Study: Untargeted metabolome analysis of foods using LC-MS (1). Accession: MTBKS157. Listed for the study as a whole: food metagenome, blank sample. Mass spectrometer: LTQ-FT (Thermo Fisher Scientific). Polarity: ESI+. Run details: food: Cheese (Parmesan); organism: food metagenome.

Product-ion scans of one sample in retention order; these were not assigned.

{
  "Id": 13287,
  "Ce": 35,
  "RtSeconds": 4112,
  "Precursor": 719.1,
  "masses": [405.7, 550.5, 684.2, 692.7, 696.4, 701.0, 705.2, 706.2, 707.3, 709.3],
  "heights": [117, 100, 105, 313, 121, 202, 114, 163, 1000, 635]
}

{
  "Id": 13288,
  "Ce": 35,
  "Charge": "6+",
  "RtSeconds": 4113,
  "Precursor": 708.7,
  "masses": [692.2, 697.4, 761.6, 764.7, 776.4, 781.1, 781.7, 786.8, 795.6, 798.3, 801.3, 802.1, 951.6, 952.3, 976.5, 977.1, 1001.0, 1915.2, 1923.4, 1932.6, 1935.2, 1936.2, 1938.9, 1946.9, 1965.1, 1968.5, 1980.3, 1989.0],
  "heights": [239, 239, 377, 332, 274, 524, 693, 303, 789, 290, 479, 707, 371, 296, 802, 263, 296, 514, 1000, 428, 655, 424, 356, 358, 265, 474, 263, 376]
}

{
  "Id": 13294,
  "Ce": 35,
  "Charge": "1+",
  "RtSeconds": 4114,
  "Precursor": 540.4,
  "masses": [174.8, 177.2, 206.5, 271.5, 296.3, 297.1, 337.4, 347.5, 355.5, 372.7, 373.4, 375.1, 387.0, 390.8, 409.4, 425.2, 435.1, 447.1, 484.3, 490.9, 493.5, 498.7, 503.8, 509.3, 521.5, 522.4, 523.0, 523.7],
  "heights": [60, 80, 133, 136, 190, 168, 163, 45, 636, 35, 540, 133, 180, 77, 70, 185, 63, 41, 320, 31, 81, 102, 83, 85, 90, 1000, 39, 108]
}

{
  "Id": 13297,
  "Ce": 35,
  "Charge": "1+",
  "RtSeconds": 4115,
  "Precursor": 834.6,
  "masses": [351.2, 464.8, 600.2, 603.5, 609.2, 629.7, 631.2, 664.3, 721.6, 734.0, 739.2, 777.4, 786.1, 788.5, 791.3, 792.7, 798.5, 799.3, 800.0, 804.8, 808.0, 815.6, 817.0, 817.8, 821.2, 821.8, 823.2, 825.0],
  "heights": [118, 261, 124, 179, 101, 197, 102, 168, 182, 103, 297, 199, 251, 491, 1000, 212, 363, 622, 124, 987, 111, 225, 600, 654, 664, 216, 443, 174]
}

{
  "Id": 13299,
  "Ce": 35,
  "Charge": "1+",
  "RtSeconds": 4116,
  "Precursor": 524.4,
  "masses": [156.2, 261.9, 276.2, 285.3, 339.7, 356.2, 359.0, 391.7, 392.8, 422.4, 438.7, 439.4, 459.0, 467.8, 483.0, 488.3, 492.4, 505.4, 506.6],
  "heights": [137, 82, 335, 206, 246, 136, 228, 116, 61, 103, 183, 123, 143, 550, 197, 291, 96, 1000, 723]
}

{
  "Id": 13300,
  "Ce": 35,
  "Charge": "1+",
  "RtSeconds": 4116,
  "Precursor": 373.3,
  "masses": [320.4, 337.7, 338.3, 355.3, 356.3],
  "heights": [35, 15, 80, 108, 1000]
}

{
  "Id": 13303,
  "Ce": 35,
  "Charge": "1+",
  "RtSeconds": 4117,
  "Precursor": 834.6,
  "masses": [348.4, 463.6, 524.4, 549.2, 567.0, 584.6, 654.5, 672.3, 692.4, 719.2, 739.0, 756.6, 762.4, 771.7, 772.6, 781.4, 791.7, 807.6, 813.7, 817.7, 819.3, 821.8, 823.4],
  "heights": [32, 57, 155, 119, 82, 45, 208, 133, 399, 142, 171, 318, 127, 620, 229, 691, 394, 465, 194, 229, 281, 1000, 739]
}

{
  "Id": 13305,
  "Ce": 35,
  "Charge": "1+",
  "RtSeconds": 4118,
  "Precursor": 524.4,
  "masses": [227.1, 232.9, 245.3, 263.3, 281.2, 322.3, 333.6, 338.6, 339.5, 341.2, 357.1, 359.3, 374.4, 377.1, 393.3, 406.0, 409.1, 421.0, 430.5, 436.1, 448.3, 457.1, 464.4, 471.1, 479.2, 487.8, 506.2, 507.2],
  "heights": [160, 102, 145, 127, 141, 111, 197, 304, 253, 106, 198, 105, 135, 225, 106, 255, 331, 177, 200, 226, 116, 159, 104, 145, 558, 229, 1000, 158]
}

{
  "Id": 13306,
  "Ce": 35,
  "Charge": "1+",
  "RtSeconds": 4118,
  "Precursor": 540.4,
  "masses": [319.4, 337.1, 355.4, 373.4, 497.0, 520.3, 522.2, 523.0],
  "heights": [219, 148, 775, 1000, 118, 422, 206, 158]
}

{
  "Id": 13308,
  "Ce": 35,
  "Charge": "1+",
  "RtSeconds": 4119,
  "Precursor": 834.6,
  "masses": [305.9, 308.8, 345.4, 439.0, 516.5, 566.4, 599.5, 610.5, 614.4, 621.2, 692.9, 708.8, 729.2, 732.4, 739.1, 759.3, 763.1, 765.3, 769.9, 788.2, 791.7, 792.4, 798.9, 809.4, 811.7, 812.8, 821.2, 823.2],
  "heights": [100, 215, 78, 135, 90, 163, 339, 220, 208, 301, 305, 173, 429, 314, 376, 670, 415, 1000, 352, 829, 677, 129, 566, 545, 413, 361, 271, 536]
}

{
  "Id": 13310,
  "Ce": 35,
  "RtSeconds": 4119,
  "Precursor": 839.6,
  "masses": [431.4, 638.8, 807.6, 821.4],
  "heights": [1000, 18, 13, 14]
}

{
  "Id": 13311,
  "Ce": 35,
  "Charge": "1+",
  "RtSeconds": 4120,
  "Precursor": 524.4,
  "masses": [163.8, 166.0, 194.9, 215.1, 279.2, 285.2, 295.3, 312.2, 341.4, 358.8, 359.4, 368.4, 371.4, 373.5, 374.5, 380.4, 393.4, 396.3, 409.4, 419.6, 465.3, 466.4, 475.7, 476.7, 482.9, 506.3, 507.5, 514.3],
  "heights": [162, 680, 96, 72, 168, 220, 86, 355, 243, 51, 231, 219, 81, 260, 459, 69, 310, 181, 473, 87, 232, 167, 386, 384, 336, 759, 905, 1000]
}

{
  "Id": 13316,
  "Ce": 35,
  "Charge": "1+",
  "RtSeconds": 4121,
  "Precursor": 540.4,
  "masses": [241.4, 290.4, 308.3, 337.4, 355.4, 373.2, 374.2, 375.5, 389.0, 409.4, 410.5, 425.4, 447.4, 475.9, 494.7, 495.4, 508.5, 513.8, 522.3, 523.2],
  "heights": [121, 115, 62, 273, 502, 809, 122, 117, 62, 310, 188, 238, 231, 62, 145, 324, 265, 121, 1000, 59]
}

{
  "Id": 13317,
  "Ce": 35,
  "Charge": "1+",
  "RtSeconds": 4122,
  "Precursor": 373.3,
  "masses": [320.3, 337.6, 338.3, 355.4, 356.3],
  "heights": [44, 11, 68, 188, 1000]
}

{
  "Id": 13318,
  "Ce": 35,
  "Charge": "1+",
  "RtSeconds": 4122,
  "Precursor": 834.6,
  "masses": [351.0, 377.0, 427.2, 429.5, 463.6, 552.0, 599.7, 600.6, 612.2, 615.6, 630.5, 717.0, 726.6, 732.8, 741.6, 746.1, 755.4, 775.5, 788.1, 788.9, 789.9, 792.8, 798.8, 801.8, 807.3, 815.0, 821.0, 822.4],
  "heights": [82, 41, 54, 125, 41, 196, 37, 32, 60, 54, 71, 32, 325, 217, 85, 88, 54, 289, 94, 87, 133, 88, 489, 78, 155, 1000, 559, 150]
}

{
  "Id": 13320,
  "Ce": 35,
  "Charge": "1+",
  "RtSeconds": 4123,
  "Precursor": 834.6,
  "masses": [427.3, 431.4, 495.3, 555.8, 561.6, 582.7, 704.9, 718.6, 719.2, 720.4, 754.6, 756.4, 764.5, 770.1, 797.7, 800.6, 808.4, 811.1, 814.9, 815.9, 816.9, 818.1, 822.6],
  "heights": [122, 104, 89, 81, 115, 72, 97, 199, 42, 132, 66, 372, 1000, 111, 56, 156, 380, 595, 320, 695, 141, 106, 108]
}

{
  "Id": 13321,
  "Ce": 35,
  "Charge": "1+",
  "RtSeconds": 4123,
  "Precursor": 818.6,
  "masses": [319.3, 320.6, 337.4, 355.4, 356.4, 373.3, 374.4, 391.1, 392.1, 410.3, 567.4, 597.3, 632.6, 635.2, 658.5, 671.8, 698.1, 721.0, 729.7, 736.6, 759.7, 774.9, 775.5, 781.3, 782.4, 790.2, 799.3, 800.4],
  "heights": [40, 22, 34, 356, 142, 1000, 301, 25, 40, 28, 23, 28, 27, 24, 22, 70, 91, 50, 24, 25, 65, 32, 48, 322, 250, 91, 488, 233]
}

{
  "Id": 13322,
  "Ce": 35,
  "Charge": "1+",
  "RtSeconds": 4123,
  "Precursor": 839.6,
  "masses": [431.4, 471.3, 774.0, 810.9, 828.7],
  "heights": [1000, 11, 20, 28, 25]
}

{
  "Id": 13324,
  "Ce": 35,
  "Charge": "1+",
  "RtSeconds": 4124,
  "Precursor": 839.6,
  "masses": [431.4, 432.4, 732.6, 745.4, 809.7, 819.1, 821.9, 827.1, 828.4],
  "heights": [1000, 257, 16, 10, 20, 21, 19, 18, 16]
}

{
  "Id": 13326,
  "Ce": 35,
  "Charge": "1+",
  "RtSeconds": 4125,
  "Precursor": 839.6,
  "masses": [431.4, 818.6, 824.9, 825.6, 826.8],
  "heights": [1000, 15, 37, 17, 22]
}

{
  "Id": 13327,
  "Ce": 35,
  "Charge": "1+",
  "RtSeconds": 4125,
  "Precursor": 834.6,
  "masses": [261.2, 274.2, 478.5, 531.4, 618.2, 628.3, 667.3, 718.8, 744.1, 752.8, 756.0, 764.4, 767.5, 770.2, 781.6, 783.1, 784.1, 785.5, 798.7, 799.3, 801.9, 809.7, 815.3, 816.3, 817.2, 818.5, 821.5, 823.1],
  "heights": [67, 90, 101, 141, 201, 156, 95, 174, 431, 74, 750, 97, 148, 167, 133, 78, 216, 140, 514, 523, 404, 162, 741, 77, 792, 164, 461, 1000]
}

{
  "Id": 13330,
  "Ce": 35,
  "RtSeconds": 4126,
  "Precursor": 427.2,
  "masses": [166.0, 234.1, 262.1, 268.1, 296.1, 333.5, 355.2, 356.3, 373.2, 374.3, 381.4, 389.7, 391.0, 392.0, 408.3, 409.2],
  "heights": [90, 241, 1000, 23, 237, 10, 116, 46, 898, 304, 12, 24, 231, 34, 19, 114]
}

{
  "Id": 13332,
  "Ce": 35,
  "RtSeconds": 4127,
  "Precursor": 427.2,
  "masses": [166.0, 234.2, 262.1, 268.0, 295.4, 296.1, 333.3, 355.3, 356.3, 373.2, 374.2, 390.9, 392.0, 408.3, 409.2],
  "heights": [67, 167, 1000, 15, 17, 181, 19, 97, 56, 708, 273, 168, 59, 13, 140]
}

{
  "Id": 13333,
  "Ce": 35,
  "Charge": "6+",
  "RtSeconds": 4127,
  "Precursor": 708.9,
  "masses": [683.9, 686.6, 692.2, 697.2, 698.5, 741.9, 761.3, 761.9, 764.2, 778.1, 781.1, 781.9, 794.9, 795.7, 798.4, 801.7, 952.1, 976.7, 1001.4, 1839.5, 1920.2, 1958.3, 1960.3, 1968.0, 1968.8, 1973.5, 1980.9, 1997.4],
  "heights": [148, 196, 307, 209, 194, 213, 253, 220, 505, 225, 558, 247, 188, 983, 386, 359, 187, 595, 253, 188, 169, 188, 224, 274, 212, 158, 511, 1000]
}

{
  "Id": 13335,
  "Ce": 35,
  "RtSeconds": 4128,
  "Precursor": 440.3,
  "masses": [163.0, 184.1, 355.2, 373.2, 391.5, 393.4, 409.7, 422.4],
  "heights": [10, 203, 13, 48, 27, 11, 12, 1000]
}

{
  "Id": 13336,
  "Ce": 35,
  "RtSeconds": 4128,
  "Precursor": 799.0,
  "masses": [406.1, 701.4, 771.4, 776.6, 782.0, 785.5, 786.7],
  "heights": [320, 336, 1000, 515, 325, 443, 345]
}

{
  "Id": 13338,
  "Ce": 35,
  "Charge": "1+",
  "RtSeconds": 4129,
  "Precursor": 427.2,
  "masses": [166.0, 234.1, 262.0, 268.2, 296.1, 355.3, 356.3, 373.2, 374.2, 381.3, 390.9, 392.1, 408.7, 409.4],
  "heights": [90, 209, 1000, 27, 243, 106, 51, 672, 264, 10, 151, 38, 53, 98]
}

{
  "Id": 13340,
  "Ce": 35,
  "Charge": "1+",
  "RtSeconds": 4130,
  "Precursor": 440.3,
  "masses": [184.0, 355.4, 369.4, 373.4, 380.5, 394.7, 422.4, 431.8],
  "heights": [172, 22, 18, 26, 31, 13, 1000, 12]
}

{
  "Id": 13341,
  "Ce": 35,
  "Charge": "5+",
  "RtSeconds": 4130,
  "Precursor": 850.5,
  "masses": [801.8, 827.8, 830.9, 882.9, 907.9, 919.0, 920.0, 940.7, 941.7, 951.8, 971.9, 976.4, 977.2, 1000.9, 1001.6, 1176.9, 1334.8, 1814.5, 1938.4, 1944.1, 1962.6, 1968.0, 1972.3, 1977.0, 1978.8, 1979.8, 1986.2, 1991.0],
  "heights": [74, 59, 115, 71, 105, 55, 90, 55, 59, 150, 60, 358, 73, 272, 457, 56, 58, 158, 89, 196, 64, 134, 378, 150, 745, 1000, 75, 95]
}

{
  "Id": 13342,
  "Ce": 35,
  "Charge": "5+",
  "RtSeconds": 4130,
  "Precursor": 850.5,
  "masses": [830.5, 919.5, 920.2, 942.0, 951.8, 952.6, 970.0, 973.0, 976.2, 976.9, 977.6, 994.7, 1001.4, 1002.4, 1166.0, 1301.7, 1886.0, 1929.9, 1943.0, 1950.0, 1965.9, 1969.3, 1971.2, 1973.0, 1975.5, 1981.6, 1983.7, 1991.7],
  "heights": [186, 137, 109, 209, 283, 199, 101, 161, 326, 644, 121, 171, 1000, 219, 103, 104, 122, 519, 324, 142, 344, 312, 140, 219, 772, 220, 311, 149]
}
